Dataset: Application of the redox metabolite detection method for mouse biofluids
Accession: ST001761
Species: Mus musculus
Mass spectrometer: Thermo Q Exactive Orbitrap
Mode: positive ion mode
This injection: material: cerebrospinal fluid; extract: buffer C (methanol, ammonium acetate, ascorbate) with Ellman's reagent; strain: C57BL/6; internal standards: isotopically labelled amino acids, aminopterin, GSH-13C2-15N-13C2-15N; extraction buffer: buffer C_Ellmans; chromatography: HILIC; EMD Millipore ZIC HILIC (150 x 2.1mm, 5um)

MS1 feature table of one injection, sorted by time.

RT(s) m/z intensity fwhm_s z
518 229.043 6.3e4 33 -
518 126.066 3.4e4 9 -
520 348.068 4.3e4 10 -
520 111.055 3.4e4 147 -
520 197.153 2.5e4 16 -
521 237.196 1.1e5 88 -
521 557.245 5.8e4 37 -
521 372.065 5.7e4 25 -
521 472.339 5.6e4 52 -
521 354.076 4.8e4 15 -
521 230.140 4.4e4 273 -
521 140.118 4.3e4 168 -
521 493.407 4.3e4 61 -
521 159.149 4.3e4 51 -
521 131.118 4.2e4 70 -
521 535.264 4.0e4 28 -
521 247.140 4.0e4 12 -
521 193.008 3.8e4 43 -
521 153.091 3.8e4 33 -
521 238.180 3.4e4 45 -
521 448.349 2.8e4 18 -
521 413.266 2.8e4 21 -
523 191.102 1.2e5 15 -
523 250.086 9.6e4 199 -
523 145.170 8.6e4 45 -
523 233.076 8.5e4 15 -
523 424.362 7.2e4 55 -
523 186.160 6.8e4 63 -
523 176.091 6.6e4 18 -
523 386.146 6.5e4 13 -
523 101.107 6.4e4 58 -
523 155.118 6.0e4 115 -
523 204.032 4.8e4 13 -
523 614.482 4.8e4 130 -
523 224.083 4.5e4 25 -
523 301.074 4.2e4 15 -
523 400.305 4.1e4 45 -
523 665.465 3.9e4 16 -
523 237.169 3.7e4 27 -
523 582.988 3.7e4 37 -
523 519.140 3.6e4 10 -
523 273.253 3.4e4 37 -
523 277.179 3.2e4 43 -
523 128.070 3.2e4 48 -
523 188.129 2.8e4 15 -
523 143.081 2.5e4 31 -
523 280.162 2.5e4 25 -
524 211.019 1.3e5 13 -
524 107.065 1.1e5 19 -
524 652.250 9.6e4 13 -
524 110.290 9.4e4 15 -
524 176.080 9.2e4 13 -
524 117.138 8.1e4 31 -
524 351.158 7.7e4 13 -
524 385.003 7.6e4 19 -
524 165.051 6.7e4 21 -
524 429.963 6.4e4 15 -
524 82.014 6.2e4 36 -
524 214.180 5.8e4 172 -
524 495.075 5.3e4 13 -
524 311.135 5.1e4 12 -
524 420.091 5.1e4 22 -
524 244.190 4.7e4 15 -
524 577.413 4.3e4 46 -
524 469.017 4.3e4 135 -
524 198.112 4.1e4 132 -
524 308.279 3.4e4 18 -
524 407.074 3.3e4 9 -
524 214.253 3.2e4 31 -
524 184.045 2.4e4 9 -
525 306.029 1.1e5 19 -
525 440.913 6.8e4 16 -
525 441.403 5.5e4 13 -
525 178.058 4.3e4 9 -
525 758.219 4.0e4 39 -
525 213.048 4.0e4 30 -
525 123.117 3.8e4 227 -
525 452.393 3.8e4 37 -
525 100.039 3.5e4 13 -
525 186.185 3.2e4 10 -
525 402.081 2.6e4 13 -
527 572.232 1.2e5 7 -
527 150.128 4.4e4 72 -
527 162.099 3.5e4 127 -
528 78.067 1.1e5 16 -
528 187.070 8.9e4 13 -
528 380.241 6.4e4 166 -
528 166.107 6.0e4 88 -
528 167.092 5.7e4 18 -
528 117.102 5.5e4 21 -
528 177.055 4.8e4 127 -
528 390.105 4.7e4 15 -
528 362.211 4.2e4 189 -
528 124.041 4.1e4 33 -
528 131.107 3.5e4 250 -
528 189.148 2.9e4 12 -
528 173.201 2.8e4 25 -
528 212.100 2.8e4 7 -
530 189.037 8.2e4 21 -
530 488.300 6.7e4 16 -
530 435.012 4.9e4 6 -
530 87.092 4.9e4 24 -
530 432.237 4.8e4 133 -
530 422.337 4.6e4 18 -
530 358.071 4.3e4 10 -
530 309.227 3.7e4 7 -
530 155.154 3.3e4 13 -
531 379.071 1.2e5 9 -
531 97.991 1.1e5 48 -
531 117.076 7.4e4 15 -
531 395.048 4.7e4 7 -
531 142.134 3.9e4 40 -
533 86.060 1.0e5 46 -
533 397.021 9.0e4 10 -
533 403.043 8.2e4 15 -
533 335.094 7.2e4 33 -
533 380.972 7.1e4 9 -
533 571.083 7.1e4 12 -
533 157.074 6.8e4 18 -
533 235.969 4.3e4 9 -
533 182.165 3.8e4 37 -
534 246.000 6.4e4 39 -
534 405.020 5.8e4 12 -
534 555.103 4.0e4 7 -
534 117.082 3.5e4 6 -
534 72.056 3.3e4 6 -
534 219.026 3.2e4 9 -
534 250.092 2.7e4 16 -
536 281.029 1.3e5 15 -
536 255.145 9.8e4 15 -
536 381.118 6.9e4 12 -
536 278.086 6.8e4 19 -
536 581.052 6.6e4 9 -
536 407.981 6.6e4 6 -
537 396.026 1.1e5 33 -
537 415.060 8.2e4 27 -
537 208.081 5.7e4 13 -
537 141.138 4.7e4 10 -
537 215.016 4.6e4 9 -
537 138.055 3.0e4 13 -
539 222.097 1.1e5 27 -
539 460.019 1.0e5 24 -
539 417.042 9.5e4 28 -
539 206.066 7.8e4 19 -
539 456.060 6.8e4 27 -
539 747.118 6.8e4 18 -
539 238.092 6.7e4 15 -
539 128.034 6.3e4 27 -
539 230.095 6.1e4 15 -
539 177.087 4.1e4 15 -
539 549.412 3.6e4 13 -
540 175.043 9.7e4 15 -
540 389.011 9.5e4 27 -
540 292.972 8.5e4 24 -
540 291.068 6.7e4 12 -
540 115.095 6.7e4 52 -
540 178.071 5.7e4 16 -
540 75.093 4.9e4 61 -
540 401.010 4.6e4 24 -
540 170.092 4.1e4 16 -
540 405.118 4.0e4 10 -
542 266.086 5.9e4 9 -
542 421.321 4.9e4 34 -
542 418.064 4.7e4 13 -
542 118.050 4.3e4 18 -
543 198.097 1.1e5 30 -
543 177.031 8.1e4 13 -
543 553.070 7.7e4 18 -
543 98.984 6.5e4 295 -
543 364.557 6.2e4 13 -
543 278.995 5.5e4 22 -
543 368.549 5.2e4 12 -
543 759.051 3.9e4 18 -
545 374.041 1.1e5 21 -
545 415.026 1.1e5 15 2
545 272.042 8.0e4 19 -
545 233.113 6.9e4 10 -
545 334.089 6.7e4 25 -
545 268.084 6.1e4 7 -
545 391.045 5.7e4 22 -
545 140.126 3.7e4 22 -
545 218.995 3.4e4 13 -
546 199.012 1.3e5 16 -
546 323.017 1.3e5 21 2
546 445.977 1.2e5 9 -
546 193.053 1.1e5 21 -
546 415.042 1.1e5 84 -
546 400.015 1.1e5 19 -
546 322.076 1.1e5 22 -
546 450.933 1.0e5 7 -
546 593.041 9.4e4 12 -
546 324.092 9.3e4 13 -
546 367.004 9.2e4 10 -
546 115.039 8.4e4 18 -
546 367.149 7.7e4 21 -
546 645.032 6.9e4 12 -
546 751.062 6.8e4 24 -
546 326.095 6.1e4 12 -
546 553.998 6.0e4 19 -
546 507.035 6.0e4 13 2
546 411.032 5.9e4 10 -
546 377.057 5.8e4 9 -
546 341.043 5.8e4 19 -
546 471.104 5.4e4 59 -
546 413.037 4.8e4 12 -
546 379.532 4.6e4 10 -
546 279.002 4.4e4 16 -
546 464.052 4.4e4 12 -
546 131.107 4.0e4 65 -
546 734.089 3.8e4 10 -
546 733.085 3.5e4 12 -
546 300.539 3.2e4 18 -
546 178.036 3.2e4 15 -
548 377.038 1.2e5 18 -
548 276.039 1.0e5 12 -
548 430.064 9.6e4 15 -
548 217.129 8.4e4 10 -
548 566.060 8.0e4 21 -
548 130.088 7.8e4 7 -
548 486.071 6.7e4 12 -
548 297.039 5.7e4 40 -
548 407.037 5.4e4 10 -
548 103.955 4.9e4 34 -
548 219.061 4.7e4 9 -
548 218.065 3.9e4 10 -
549 377.028 1.2e5 25 -
549 467.548 1.1e5 10 -
549 288.021 8.1e4 15 -
549 304.113 6.0e4 9 -
549 224.076 5.7e4 16 -
549 147.055 5.4e4 13 -
549 219.047 5.3e4 15 -
549 107.070 5.2e4 27 -
549 398.999 4.7e4 10 -
549 80.049 4.5e4 16 -
549 176.055 3.7e4 15 -
549 232.996 3.7e4 30 -
551 278.001 9.9e4 21 -
551 500.055 8.9e4 15 -
551 735.088 7.0e4 19 -
551 85.052 5.5e4 6 -
551 442.537 5.3e4 12 -
551 393.022 5.3e4 16 -
551 576.037 4.5e4 16 -
551 156.138 3.6e4 9 -
552 380.030 1.1e5 13 -
552 240.035 8.7e4 27 -
552 282.063 7.8e4 21 -
552 97.028 6.8e4 19 -
552 196.013 6.8e4 18 -
552 611.183 6.1e4 22 -
552 258.045 5.8e4 13 -
552 283.059 5.8e4 36 -
552 324.022 5.6e4 10 -
552 208.190 4.9e4 10 -
552 113.060 4.6e4 108 -
552 139.112 4.4e4 78 -
552 174.992 4.1e4 202 -
552 499.047 4.1e4 12 -
554 277.997 6.6e4 19 -
554 516.032 6.4e4 12 -
554 314.011 6.4e4 27 -
554 482.404 6.3e4 253 -
554 424.052 5.9e4 22 -
555 268.102 1.2e5 39 -
555 147.065 9.1e4 13 -
555 232.169 7.0e4 24 -
555 111.055 5.1e4 30 -
555 189.123 5.0e4 21 -
555 220.177 4.0e4 10 -
555 123.080 3.6e4 30 -
557 417.068 1.1e5 28 -
557 214.986 1.0e5 31 -
557 345.077 8.3e4 12 -
557 773.044 6.7e4 15 -
557 263.087 5.4e4 13 -
557 439.034 4.7e4 27 -
557 138.055 4.3e4 45 -
557 143.107 4.2e4 33 -
557 225.196 3.9e4 36 -
558 507.125 1.2e5 15 -
558 361.365 1.0e5 9 -
558 708.486 9.8e4 7 -
558 112.039 9.6e4 18 -
558 570.456 8.2e4 24 -
558 442.165 7.0e4 10 -
558 380.336 6.8e4 18 -
558 336.310 6.6e4 15 -
558 358.980 6.5e4 105 -
558 614.481 6.1e4 15 -
558 380.241 5.9e4 31 -
558 372.023 3.8e4 9 -
560 133.061 1.3e5 18 -
560 581.053 9.5e4 10 -
560 152.031 9.4e4 12 -
560 183.149 8.6e4 74 -
560 457.157 8.4e4 15 -
560 215.157 7.9e4 21 -
560 249.108 6.3e4 19 -
560 167.107 5.6e4 43 -
560 178.122 5.5e4 39 -
560 132.102 5.0e4 40 -
560 350.326 4.6e4 56 -
560 612.180 4.2e4 21 -
560 474.004 4.2e4 12 -
560 122.096 4.1e4 51 -
560 185.092 4.1e4 15 -
561 151.048 1.3e5 13 -
561 173.092 3.9e4 13 -
561 211.169 3.0e4 36 -
563 263.002 9.1e4 15 -
563 185.032 7.0e4 13 -
563 197.153 2.5e4 28 -
563 191.111 2.3e4 33 -
564 412.999 8.9e4 16 -
564 405.020 7.1e4 22 -
564 278.124 5.5e4 22 -
564 190.118 5.1e4 13 -
564 101.060 3.9e4 63 -
564 442.975 3.7e4 10 -
564 117.102 3.5e4 49 -
564 400.253 3.4e4 34 -
564 190.050 2.6e4 40 -
565 289.079 8.5e4 15 -
565 261.144 6.2e4 13 -
565 155.042 5.1e4 12 -
565 191.040 4.9e4 12 -
565 281.012 4.3e4 13 -
565 240.096 3.6e4 59 -
565 157.080 3.5e4 15 -
565 251.070 2.7e4 20 -
567 236.977 6.0e4 15 -
567 301.998 5.3e4 13 -
567 418.009 4.5e4 9 -
567 109.101 2.6e4 42 -
567 422.337 2.5e4 33 -
568 419.016 7.9e4 16 -
568 72.081 5.5e4 142 -
568 126.055 4.3e4 62 -
568 535.264 3.2e4 26 -
568 123.117 3.2e4 46 -
568 185.153 3.0e4 35 -
568 493.349 2.8e4 23 -
568 127.075 2.7e4 27 -
568 99.055 2.6e4 15 -
568 583.044 2.5e4 7 -
570 380.972 4.9e4 19 -
570 463.146 4.6e4 40 -
570 398.982 3.2e4 12 -
570 154.134 3.0e4 35 -
570 172.097 3.0e4 43 -
570 685.201 2.9e4 35 -
570 289.273 2.6e4 35 -
571 435.011 9.4e4 21 -
571 96.044 4.4e4 27 -
571 413.017 4.3e4 13 -
571 327.077 4.1e4 44 -
571 280.027 3.7e4 18 -
571 219.097 3.2e4 13 -
571 332.999 3.1e4 37 -
571 408.367 2.5e4 20 -
571 127.112 2.3e4 11 -
571 158.117 1.9e4 23 -
573 237.108 1.3e5 56 -
573 202.068 6.0e4 17 -
573 488.300 6.0e4 96 -
573 117.138 4.9e4 43 -
573 166.097 4.4e4 18 -
573 261.120 4.0e4 26 -
573 125.107 4.0e4 146 -
573 156.149 3.6e4 39 -
573 476.321 3.6e4 40 -
573 521.380 3.3e4 20 -
573 237.169 3.0e4 39 -
573 452.394 2.5e4 14 -
573 222.112 2.4e4 37 -
573 332.005 2.0e4 10 -
574 435.300 5.6e4 155 -
574 241.154 5.0e4 43 -
574 169.133 3.7e4 77 -
574 168.138 2.5e4 27 -
574 186.185 2.3e4 26 -
574 220.177 2.2e4 11 -
574 166.144 2.1e4 9 -
574 247.226 2.1e4 27 -
574 103.131 2.1e4 32 -
576 215.064 4.0e4 18 -
576 242.985 3.8e4 18 -
576 210.087 3.3e4 14 -
576 758.219 2.8e4 32 -
576 242.077 2.4e4 9 -
576 110.071 2.4e4 11 -
577 249.095 6.0e4 15 -
577 193.159 2.2e4 11 -
579 170.129 6.8e4 29 -
579 181.090 5.0e4 15 -
579 374.062 4.4e4 51 -
579 253.179 3.5e4 26 -
579 157.170 3.2e4 29 -
579 203.223 3.1e4 26 -
